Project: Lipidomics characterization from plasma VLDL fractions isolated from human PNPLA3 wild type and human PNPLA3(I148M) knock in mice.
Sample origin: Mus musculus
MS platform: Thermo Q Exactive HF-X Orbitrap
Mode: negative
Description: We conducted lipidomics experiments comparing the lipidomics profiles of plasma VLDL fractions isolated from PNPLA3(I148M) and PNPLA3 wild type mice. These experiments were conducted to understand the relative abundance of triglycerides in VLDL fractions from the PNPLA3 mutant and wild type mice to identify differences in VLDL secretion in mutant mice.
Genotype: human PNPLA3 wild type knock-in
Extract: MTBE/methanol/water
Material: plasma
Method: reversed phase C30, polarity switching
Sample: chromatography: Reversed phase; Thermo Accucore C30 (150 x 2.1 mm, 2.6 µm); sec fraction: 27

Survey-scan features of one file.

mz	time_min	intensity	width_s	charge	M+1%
608.847	13.71	2.0e5	51	-	-
262.990	13.71	9.4e4	28	-	-
514.894	13.72	7.4e4	21	-	-
337.906	13.75	2.2e5	39	-	-
955.554	13.75	1.1e5	6	-	-
248.997	13.77	2.8e5	88	-	-
280.940	13.77	2.8e5	23	-	-
757.648	13.77	2.1e5	12	1	55
582.511	13.77	2.0e5	8	-	-
864.614	13.77	1.2e5	12	-	-
650.499	13.77	1.1e5	8	-	-
752.525	13.77	1.0e5	7	-	-
249.116	13.77	1.0e5	9	-	-
339.905	13.77	9.7e4	40	-	-
666.511	13.77	9.4e4	44	-	-
825.636	13.77	9.1e4	13	-	-
314.109	13.77	7.3e4	11	-	-
399.150	13.77	7.1e4	7	-	-
664.573	13.78	1.2e5	19	-	-
249.964	13.79	1.4e5	8	-	-
838.949	13.79	1.1e5	32	-	-
663.570	13.82	2.8e5	15	-	-
248.730	13.82	1.2e5	47	-	-
573.892	13.82	7.5e4	10	-	-
248.945	13.84	2.9e5	30	-	-
249.964	13.84	9.8e4	13	-	-
315.082	13.84	8.3e4	89	-	-
344.091	13.85	9.4e4	67	-	-
962.609	13.85	8.8e4	6	-	-
1082.556	13.88	1.2e5	5	-	-
341.108	13.88	9.9e4	59	-	-
236.106	13.88	8.3e4	23	-	-
584.907	13.90	2.4e5	74	-	-
1014.568	13.90	2.4e5	9	1	68
219.655	13.90	1.2e5	10	-	-
868.565	13.90	1.2e5	10	1	74
219.899	13.90	1.1e5	10	-	-
358.086	13.90	7.4e4	16	-	-
219.648	13.91	2.0e5	9	-	-
961.606	13.91	1.6e5	7	-	-
794.634	13.91	9.3e4	67	-	-
562.875	13.91	9.2e4	43	-	-
509.495	13.91	7.8e4	15	-	-
219.905	13.91	7.4e4	10	-	-
737.679	13.91	7.3e4	7	-	-
815.603	13.93	1.2e5	16	-	-
503.907	13.93	1.1e5	17	-	-
248.826	13.93	8.4e4	5	-	-
846.550	13.94	2.3e5	9	1	57
224.977	13.94	1.5e5	30	-	-
801.615	13.94	9.8e4	4	-	-
474.933	13.96	8.1e4	19	-	-
500.439	13.96	7.7e4	9	-	-
570.826	13.96	7.3e4	17	-	-
724.531	13.97	3.3e5	9	1	47
698.515	13.97	2.4e5	8	1	60
856.600	13.97	1.6e5	11	-	-
469.946	13.97	1.0e5	11	-	-
564.896	13.97	9.5e4	17	-	-
249.117	13.97	8.6e4	19	-	-
329.158	13.98	1.0e5	10	-	-
543.027	13.98	8.9e4	22	-	-
249.214	14.00	1.0e5	25	-	-
345.983	14.00	7.7e4	30	-	-
899.569	14.01	2.5e5	7	1	49
540.835	14.01	9.7e4	12	-	-
244.107	14.01	8.4e4	26	-	-
538.839	14.01	7.4e4	14	-	-
804.649	14.03	2.9e5	10	-	-
852.965	14.03	8.9e4	46	-	-
750.545	14.03	7.9e4	10	1	76
794.550	14.04	3.4e5	11	1	36
821.569	14.04	1.1e5	11	-	-
375.152	14.04	8.7e4	14	-	-
276.104	14.04	8.6e4	10	-	-
744.556	14.06	3.3e5	13	1	53
934.537	14.06	2.7e5	9	1	45
539.865	14.06	8.6e4	23	-	-
805.154	14.06	8.0e4	4	3	194
454.901	14.06	7.3e4	17	-	-
887.591	14.07	2.9e5	10	1	50
201.395	14.07	2.7e5	10	-	-
253.145	14.07	1.9e5	53	-	-
201.401	14.07	1.6e5	10	-	-
804.983	14.07	1.1e5	9	2	136
519.919	14.07	8.9e4	50	-	-
888.543	14.07	7.7e4	7	-	-
290.119	14.09	1.8e5	50	-	-
287.070	14.09	1.3e5	74	-	-
1002.524	14.09	1.2e5	10	-	-
918.558	14.09	1.1e5	12	-	-
955.576	14.09	9.7e4	10	-	-
862.538	14.09	8.3e4	11	-	-
434.981	14.09	8.1e4	13	-	-
245.989	14.09	7.8e4	17	-	-
854.961	14.09	7.2e4	11	-	-
842.594	14.10	2.1e5	10	-	-
201.646	14.10	8.3e4	10	-	-
640.810	14.10	8.0e4	26	-	-
566.893	14.11	1.0e5	22	-	-
257.125	14.11	1.0e5	45	-	-
202.918	14.11	8.2e4	17	-	-
590.898	14.11	7.9e4	20	-	-
1008.544	14.13	1.6e5	20	1	61
230.098	14.13	1.1e5	56	-	-
273.121	14.13	9.3e4	18	-	-
827.631	14.14	2.9e5	9	1	57
560.876	14.14	2.6e5	8	-	-
207.931	14.14	2.4e5	3	-	-
568.892	14.14	1.8e5	48	-	-
250.981	14.14	1.8e5	6	-	-
362.876	14.14	1.6e5	5	-	-
285.909	14.14	1.3e5	24	-	-
571.893	14.14	9.9e4	10	-	-
385.135	14.14	8.3e4	5	-	-
760.530	14.14	7.5e4	6	-	-
634.881	14.16	9.0e4	11	-	-
485.162	14.16	8.7e4	18	-	-
327.093	14.16	7.4e4	13	-	-
898.581	14.17	2.8e5	11	-	-
383.080	14.17	2.8e5	9	-	-
511.474	14.17	1.0e5	45	-	-
249.964	14.17	9.5e4	7	-	-
576.882	14.17	8.1e4	24	-	-
966.569	14.17	7.6e4	5	-	-
249.002	14.19	3.0e5	24	-	-
248.941	14.19	2.9e5	27	-	-
610.843	14.19	1.1e5	62	-	-
315.104	14.19	7.9e4	7	-	-
616.870	14.19	7.9e4	26	-	-
399.150	14.19	7.6e4	14	-	-
858.529	14.19	7.2e4	4	-	-
312.043	14.20	3.1e5	8	-	-
536.930	14.20	1.8e5	37	-	-
882.616	14.20	1.8e5	19	-	-
844.949	14.20	1.5e5	56	-	-
238.008	14.20	8.1e4	6	-	-
400.109	14.20	7.2e4	17	-	-
439.416	14.22	1.7e5	68	1	39
700.531	14.22	1.2e5	8	-	-
231.110	14.22	8.9e4	64	-	-
249.121	14.22	7.6e4	6	-	-
316.948	14.22	7.6e4	10	-	-
532.932	14.23	1.1e5	47	-	-
245.989	14.23	7.8e4	19	-	-
527.467	14.25	2.4e5	48	1	40
701.534	14.25	8.7e4	5	-	-
1052.539	14.25	8.6e4	11	-	-
484.955	14.26	3.2e5	28	-	-
536.864	14.26	2.9e5	51	-	-
508.894	14.26	1.8e5	26	-	-
795.577	14.26	1.6e5	10	-	-
590.833	14.26	1.3e5	45	-	-
422.937	14.26	1.0e5	33	-	-
247.795	14.26	9.2e4	56	-	-
474.933	14.26	8.9e4	10	-	-
1005.593	14.26	8.2e4	10	-	-
436.978	14.26	8.1e4	38	-	-
570.825	14.26	7.4e4	11	-	-
844.565	14.28	2.8e5	11	-	-
801.616	14.28	2.6e5	10	1	43
500.907	14.28	2.4e5	28	-	-
427.972	14.28	1.8e5	40	-	-
209.154	14.28	1.4e5	32	-	-
794.952	14.28	9.5e4	31	-	-
303.132	14.28	8.0e4	5	-	-
542.856	14.29	1.7e5	25	-	-
548.883	14.29	1.5e5	29	-	-
507.901	14.29	1.0e5	39	-	-
542.831	14.29	8.4e4	7	-	-
969.577	14.29	8.0e4	6	-	-
855.128	14.29	7.9e4	8	-	-
556.501	14.29	7.4e4	8	-	-
371.169	14.29	7.3e4	24	-	-
725.643	14.30	3.4e5	13	1	54
213.655	14.30	3.2e5	10	-	-
794.572	14.30	2.9e5	5	-	-
937.606	14.30	2.8e5	10	1	64
213.899	14.30	2.5e5	10	-	-
213.905	14.30	1.7e5	10	-	-
218.078	14.30	1.4e5	25	-	-
855.040	14.30	1.3e5	10	-	-
1059.562	14.30	1.1e5	9	-	-
248.730	14.30	1.1e5	7	-	-
262.124	14.30	9.4e4	10	-	-
1120.525	14.30	9.0e4	7	-	-
246.121	14.30	8.4e4	14	-	-
276.104	14.30	8.4e4	8	-	-
454.436	14.30	8.3e4	8	-	-
540.858	14.32	2.9e5	49	-	-
984.552	14.32	2.4e5	12	1	55
458.895	14.32	2.4e5	26	-	-
492.856	14.32	2.1e5	29	-	-
456.898	14.32	2.0e5	27	-	-
586.839	14.32	1.9e5	27	-	-
486.952	14.32	1.9e5	28	-	-
845.569	14.32	1.7e5	10	1	78
588.836	14.32	1.3e5	32	-	-
470.913	14.32	1.1e5	31	-	-
574.820	14.32	1.1e5	14	-	-
